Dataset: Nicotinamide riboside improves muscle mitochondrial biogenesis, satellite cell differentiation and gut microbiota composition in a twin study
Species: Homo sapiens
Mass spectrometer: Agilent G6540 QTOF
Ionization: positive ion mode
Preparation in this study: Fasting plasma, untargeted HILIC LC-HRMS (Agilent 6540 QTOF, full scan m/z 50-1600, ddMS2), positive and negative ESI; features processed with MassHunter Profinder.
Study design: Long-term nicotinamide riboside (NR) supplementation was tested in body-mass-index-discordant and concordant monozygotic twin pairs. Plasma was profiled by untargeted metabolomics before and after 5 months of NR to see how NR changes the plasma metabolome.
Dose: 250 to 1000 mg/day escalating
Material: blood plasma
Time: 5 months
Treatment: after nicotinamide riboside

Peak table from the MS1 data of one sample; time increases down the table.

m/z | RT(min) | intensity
262.253 | 2.83 | 5.2e2
250.178 | 2.83 | 4.9e2
158.067 | 2.83 | 4.8e2
512.416 | 2.84 | 2.3e3
541.451 | 2.84 | 8.3e2
241.130 | 2.84 | 7.9e2
887.565 | 2.84 | 7.3e2
931.530 | 2.84 | 5.1e2
626.522 | 2.84 | 4.4e2
325.201 | 2.84 | 3.9e2
909.548 | 2.85 | 2.0e3
453.398 | 2.85 | 8.6e2
625.519 | 2.85 | 5.7e2
907.529 | 2.85 | 4.2e2
211.145 | 2.85 | 4.0e2
151.096 | 2.86 | 2.1e3
454.376 | 2.86 | 6.8e2
300.201 | 2.86 | 5.2e2
174.126 | 2.86 | 4.8e2
340.259 | 2.86 | 3.9e2
180.102 | 2.87 | 1.2e3
244.193 | 2.88 | 9.2e2
100.112 | 2.88 | 5.1e2
255.208 | 2.88 | 4.3e2
336.312 | 2.89 | 8.7e2
199.129 | 2.89 | 6.3e2
142.095 | 2.89 | 5.3e2
340.353 | 2.89 | 3.7e2
76.075 | 2.90 | 1.2e3
497.424 | 2.90 | 8.3e2
119.089 | 2.90 | 4.3e2
905.515 | 2.90 | 3.9e2
194.118 | 2.91 | 2.3e3
422.349 | 2.91 | 6.9e2
185.164 | 2.91 | 6.3e2
623.502 | 2.91 | 6.2e2
172.097 | 2.91 | 4.9e2
236.938 | 2.91 | 4.8e2
136.050 | 2.91 | 3.8e2
210.159 | 2.92 | 7.8e2
166.086 | 2.92 | 7.4e2
347.315 | 2.92 | 4.4e2
398.376 | 2.92 | 4.2e2
145.133 | 2.93 | 7.2e2
181.135 | 2.93 | 5.3e2
688.519 | 2.93 | 4.7e2
105.041 | 2.93 | 4.0e2
364.341 | 2.94 | 1.6e3
158.069 | 2.94 | 4.9e2
406.327 | 2.94 | 4.5e2
599.502 | 2.95 | 1.2e3
881.514 | 2.95 | 8.4e2
198.158 | 2.95 | 4.6e2
294.253 | 2.95 | 3.8e2
859.531 | 2.95 | 3.8e2
105.954 | 2.96 | 1.7e3
336.314 | 2.96 | 1.0e3
181.169 | 2.96 | 4.8e2
131.162 | 2.96 | 4.8e2
146.117 | 2.96 | 4.7e2
440.380 | 2.96 | 4.5e2
157.169 | 2.96 | 4.4e2
372.275 | 2.96 | 4.1e2
288.290 | 2.97 | 1.9e3
239.149 | 2.97 | 8.3e2
265.116 | 2.97 | 5.2e2
145.075 | 2.97 | 4.3e2
334.138 | 2.97 | 3.9e2
364.143 | 2.98 | 4.1e2
381.339 | 2.99 | 8.7e2
628.500 | 2.99 | 6.6e2
231.171 | 2.99 | 5.7e2
342.170 | 2.99 | 4.8e2
195.123 | 3.00 | 1.8e3
289.293 | 3.00 | 5.7e2
364.308 | 3.00 | 4.4e2
358.093 | 3.01 | 7.1e2
365.344 | 3.01 | 5.7e2
174.126 | 3.01 | 4.8e2
139.050 | 3.01 | 4.7e2
385.348 | 3.01 | 3.8e2
153.138 | 3.02 | 4.6e2
498.401 | 3.02 | 4.6e2
601.472 | 3.02 | 4.4e2
885.548 | 3.04 | 5.2e2
150.126 | 3.04 | 4.1e2
199.132 | 3.05 | 1.0e3
187.057 | 3.05 | 7.7e2
262.252 | 3.05 | 5.5e2
422.346 | 3.05 | 5.1e2
288.086 | 3.05 | 4.3e2
150.112 | 3.06 | 7.9e2
520.335 | 3.06 | 4.7e2
472.375 | 3.06 | 4.3e2
209.164 | 3.06 | 4.0e2
156.113 | 3.06 | 3.9e2
114.054 | 3.07 | 8.3e2
158.066 | 3.07 | 5.1e2
208.135 | 3.07 | 4.5e2
341.170 | 3.07 | 4.3e2
603.535 | 3.08 | 9.1e2
322.285 | 3.08 | 7.6e2
197.129 | 3.08 | 6.9e2
410.346 | 3.08 | 5.0e2
300.202 | 3.08 | 4.9e2
145.984 | 3.09 | 8.5e2
601.518 | 3.09 | 6.3e2
199.128 | 3.09 | 6.3e2
251.186 | 3.09 | 5.6e2
363.308 | 3.09 | 5.1e2
497.346 | 3.09 | 4.0e2
369.347 | 3.09 | 3.7e2
119.089 | 3.10 | 4.4e2
125.937 | 3.11 | 1.0e3
359.124 | 3.11 | 6.1e2
157.170 | 3.11 | 5.4e2
337.315 | 3.11 | 5.1e2
162.127 | 3.11 | 5.1e2
538.538 | 3.11 | 5.1e2
223.217 | 3.11 | 4.6e2
319.284 | 3.11 | 4.1e2
86.908 | 3.12 | 1.9e3
282.279 | 3.12 | 8.1e2
409.371 | 3.12 | 8.0e2
242.222 | 3.12 | 8.0e2
382.378 | 3.12 | 7.6e2
109.076 | 3.12 | 7.5e2
168.122 | 3.12 | 6.8e2
257.225 | 3.12 | 4.9e2
124.039 | 3.12 | 4.8e2
454.373 | 3.12 | 4.8e2
520.340 | 3.12 | 4.0e2
528.425 | 3.13 | 5.0e2
133.077 | 3.13 | 4.8e2
171.148 | 3.13 | 4.5e2
224.130 | 3.13 | 4.4e2
62.929 | 3.13 | 3.8e2
556.442 | 3.15 | 1.9e3
213.196 | 3.15 | 6.1e2
364.143 | 3.15 | 5.0e2
181.133 | 3.15 | 4.5e2
251.156 | 3.17 | 4.2e2
577.516 | 3.18 | 7.1e2
316.320 | 3.18 | 5.9e2
322.289 | 3.18 | 4.6e2
234.100 | 3.18 | 4.1e2
395.357 | 3.19 | 1.3e3
425.366 | 3.19 | 7.9e2
208.135 | 3.19 | 4.8e2
222.113 | 3.19 | 4.6e2
155.118 | 3.19 | 4.3e2
141.101 | 3.19 | 3.9e2
707.496 | 3.20 | 6.5e2
409.375 | 3.20 | 5.4e2
195.149 | 3.20 | 4.4e2
364.307 | 3.20 | 4.1e2
114.055 | 3.21 | 8.8e2
257.221 | 3.21 | 6.0e2
578.525 | 3.21 | 3.9e2
60.080 | 3.22 | 9.4e2
391.343 | 3.22 | 8.7e2
114.065 | 3.22 | 6.2e2
585.474 | 3.22 | 4.9e2
157.133 | 3.22 | 4.7e2
251.183 | 3.22 | 4.2e2
312.159 | 3.23 | 5.8e2
144.102 | 3.24 | 1.8e3
707.489 | 3.24 | 7.1e2
351.332 | 3.24 | 6.0e2
628.498 | 3.24 | 5.8e2
659.513 | 3.24 | 5.5e2
644.494 | 3.24 | 4.7e2
422.303 | 3.25 | 1.0e3
112.895 | 3.25 | 8.4e2
111.091 | 3.25 | 4.5e2
131.162 | 3.25 | 4.1e2
274.873 | 3.26 | 9.3e2
281.088 | 3.26 | 8.5e2
195.186 | 3.26 | 5.9e2
454.371 | 3.26 | 4.2e2
280.238 | 3.26 | 3.7e2
132.102 | 3.27 | 1.8e3
701.410 | 3.27 | 1.5e3
358.833 | 3.27 | 1.4e3
526.757 | 3.27 | 1.2e3
376.298 | 3.27 | 1.0e3
466.292 | 3.27 | 8.4e2
575.496 | 3.27 | 8.1e2
254.161 | 3.27 | 6.2e2
496.336 | 3.27 | 4.8e2
237.235 | 3.27 | 4.8e2
864.600 | 3.27 | 4.6e2
696.680 | 3.28 | 6.0e2
262.253 | 3.28 | 4.8e2
156.042 | 3.29 | 1.9e3
798.612 | 3.29 | 9.7e2
1088.478 | 3.29 | 5.4e2
183.005 | 3.29 | 5.2e2
460.768 | 3.30 | 2.1e3
1384.343 | 3.30 | 2.0e3
882.575 | 3.30 | 1.1e3
1299.383 | 3.30 | 8.8e2
546.727 | 3.30 | 8.5e2
1173.441 | 3.30 | 7.9e2
1259.399 | 3.30 | 6.1e2
964.043 | 3.30 | 4.5e2
1556.261 | 3.30 | 4.2e2
174.127 | 3.30 | 3.9e2
1216.420 | 3.31 | 2.3e3
712.652 | 3.31 | 2.3e3
1214.421 | 3.31 | 1.9e3
1382.345 | 3.31 | 1.4e3
879.579 | 3.31 | 1.0e3
1301.384 | 3.31 | 9.9e2
1383.338 | 3.31 | 9.7e2
517.349 | 3.31 | 9.2e2
1550.267 | 3.31 | 9.0e2
1006.514 | 3.31 | 8.6e2
1089.479 | 3.31 | 7.8e2
1553.275 | 3.31 | 7.5e2
1341.362 | 3.31 | 7.1e2
1594.245 | 3.31 | 6.0e2
837.586 | 3.31 | 5.4e2
920.560 | 3.31 | 5.0e2
1304.380 | 3.31 | 4.9e2
277.108 | 3.31 | 4.4e2
548.362 | 3.31 | 4.4e2
968.528 | 3.31 | 3.9e2
503.334 | 3.32 | 1.7e3
1468.303 | 3.32 | 1.7e3
1134.458 | 3.32 | 1.4e3
473.324 | 3.32 | 1.4e3
1470.301 | 3.32 | 1.2e3
1466.302 | 3.32 | 9.4e2
922.557 | 3.32 | 8.5e2
561.377 | 3.32 | 7.8e2
1257.395 | 3.32 | 7.7e2
621.398 | 3.32 | 4.7e2
1007.016 | 3.32 | 4.2e2
1384.840 | 3.32 | 4.0e2
1047.499 | 3.33 | 1.4e3
489.318 | 3.33 | 1.1e3
445.293 | 3.33 | 1.1e3
1049.497 | 3.33 | 9.8e2
1510.284 | 3.33 | 8.6e2
372.259 | 3.33 | 8.4e2
1005.518 | 3.33 | 7.8e2
1174.438 | 3.33 | 7.4e2
533.345 | 3.33 | 7.0e2
416.285 | 3.33 | 6.3e2
1172.435 | 3.33 | 4.9e2
459.308 | 3.34 | 2.2e3
1298.382 | 3.34 | 1.5e3
401.267 | 3.34 | 1.5e3
1131.459 | 3.34 | 9.9e2
376.807 | 3.34 | 8.2e2
921.553 | 3.34 | 6.2e2
294.844 | 3.34 | 6.2e2
1426.322 | 3.34 | 6.1e2
630.688 | 3.34 | 5.8e2
1220.411 | 3.34 | 5.7e2
881.576 | 3.34 | 4.9e2
1004.515 | 3.34 | 4.0e2
1300.380 | 3.35 | 2.2e3
1050.493 | 3.35 | 1.4e3
1302.380 | 3.35 | 1.3e3
1552.263 | 3.35 | 1.3e3
1215.421 | 3.35 | 1.2e3
1386.342 | 3.35 | 1.1e3
1554.262 | 3.35 | 9.7e2
1090.478 | 3.35 | 8.8e2
577.369 | 3.35 | 6.7e2
1509.282 | 3.35 | 5.5e2
1342.861 | 3.35 | 4.6e2
884.565 | 3.35 | 4.1e2
679.435 | 3.35 | 4.0e2
628.691 | 3.36 | 2.0e3
80.993 | 3.36 | 1.7e3
429.298 | 3.36 | 1.4e3
547.360 | 3.36 | 1.3e3
1469.302 | 3.36 | 1.0e3
966.533 | 3.36 | 9.5e2
965.536 | 3.36 | 8.6e2
233.080 | 3.36 | 6.9e2
635.413 | 3.36 | 6.0e2
605.399 | 3.36 | 5.0e2
505.335 | 3.36 | 4.1e2
415.283 | 3.37 | 1.9e3
371.256 | 3.37 | 1.8e3
265.132 | 3.37 | 7.5e2
291.852 | 3.37 | 6.6e2
385.272 | 3.38 | 9.6e2
591.387 | 3.38 | 8.0e2
357.240 | 3.38 | 6.8e2
280.820 | 3.39 | 2.3e3
189.053 | 3.39 | 1.0e3
203.065 | 3.39 | 5.3e2
234.222 | 3.40 | 5.8e2
333.299 | 3.40 | 4.7e2
199.127 | 3.40 | 4.0e2
1006.076 | 3.41 | 2.1e3
859.572 | 3.41 | 1.8e3
861.569 | 3.41 | 1.7e3
838.643 | 3.41 | 1.7e3
1010.073 | 3.41 | 1.5e3
452.392 | 3.41 | 1.5e3
882.499 | 3.41 | 1.4e3
880.503 | 3.41 | 1.2e3
857.576 | 3.41 | 1.2e3
819.712 | 3.41 | 1.2e3
836.645 | 3.41 | 1.2e3
784.280 | 3.41 | 1.1e3
166.086 | 3.41 | 1.1e3
884.500 | 3.41 | 1.0e3
903.427 | 3.41 | 1.0e3
878.502 | 3.41 | 9.7e2
901.433 | 3.41 | 8.8e2
195.123 | 3.41 | 8.8e2
905.429 | 3.41 | 8.7e2
924.358 | 3.41 | 8.4e2
945.285 | 3.41 | 8.3e2
863.566 | 3.41 | 8.3e2
926.357 | 3.41 | 7.8e2
899.436 | 3.41 | 7.4e2
377.324 | 3.41 | 7.4e2
989.143 | 3.41 | 7.3e2
968.217 | 3.41 | 7.3e2
158.154 | 3.41 | 7.0e2
865.566 | 3.41 | 6.1e2
928.350 | 3.41 | 5.3e2
571.460 | 3.41 | 4.6e2
897.435 | 3.41 | 4.1e2
949.281 | 3.41 | 3.9e2
1008.075 | 3.42 | 2.1e3
840.642 | 3.42 | 1.5e3
815.717 | 3.42 | 1.5e3
1004.080 | 3.42 | 1.5e3
817.713 | 3.42 | 1.3e3
987.144 | 3.42 | 9.6e2
796.784 | 3.42 | 9.1e2
364.343 | 3.42 | 8.8e2
55.989 | 3.42 | 8.5e2
842.633 | 3.42 | 7.9e2
947.284 | 3.42 | 7.8e2
920.362 | 3.42 | 7.6e2
798.781 | 3.42 | 7.1e2
941.295 | 3.42 | 7.0e2
1002.082 | 3.42 | 7.0e2
786.279 | 3.42 | 6.9e2
834.647 | 3.42 | 6.7e2
1231.868 | 3.42 | 6.1e2
962.223 | 3.42 | 5.2e2
1233.868 | 3.42 | 5.0e2
821.251 | 3.42 | 4.9e2
497.345 | 3.42 | 4.0e2
334.694 | 3.43 | 1.8e3
412.621 | 3.43 | 1.7e3
1012.071 | 3.43 | 1.3e3
560.485 | 3.43 | 1.3e3
558.487 | 3.43 | 1.2e3
408.625 | 3.43 | 1.2e3
710.351 | 3.43 | 1.0e3
636.416 | 3.43 | 9.6e2
340.349 | 3.43 | 9.4e2
782.282 | 3.43 | 8.3e2
706.353 | 3.43 | 7.9e2
985.150 | 3.43 | 7.6e2
632.422 | 3.43 | 6.6e2
712.343 | 3.43 | 6.3e2
983.151 | 3.43 | 5.7e2
991.139 | 3.43 | 4.9e2
638.410 | 3.43 | 4.9e2
425.370 | 3.43 | 4.5e2
615.489 | 3.43 | 4.4e2
338.689 | 3.44 | 2.3e3
264.756 | 3.44 | 1.5e3
486.554 | 3.44 | 1.5e3
484.556 | 3.44 | 1.4e3
562.482 | 3.44 | 1.1e3
708.353 | 3.44 | 9.7e2
244.192 | 3.44 | 9.4e2
634.419 | 3.44 | 8.7e2
414.618 | 3.44 | 7.3e2
266.753 | 3.44 | 5.6e2
644.496 | 3.44 | 4.1e2
488.550 | 3.45 | 1.1e3
564.479 | 3.45 | 5.7e2
556.489 | 3.45 | 5.5e2
410.623 | 3.46 | 1.7e3
276.196 | 3.46 | 1.0e3
658.506 | 3.46 | 6.4e2
71.037 | 3.49 | 8.4e2
340.685 | 3.50 | 8.3e2
316.322 | 3.51 | 4.1e2
336.324 | 3.52 | 1.6e3
225.034 | 3.52 | 1.4e3
394.647 | 3.52 | 6.3e2
396.645 | 3.52 | 4.5e2
692.376 | 3.52 | 4.0e2
312.156 | 3.53 | 1.0e3
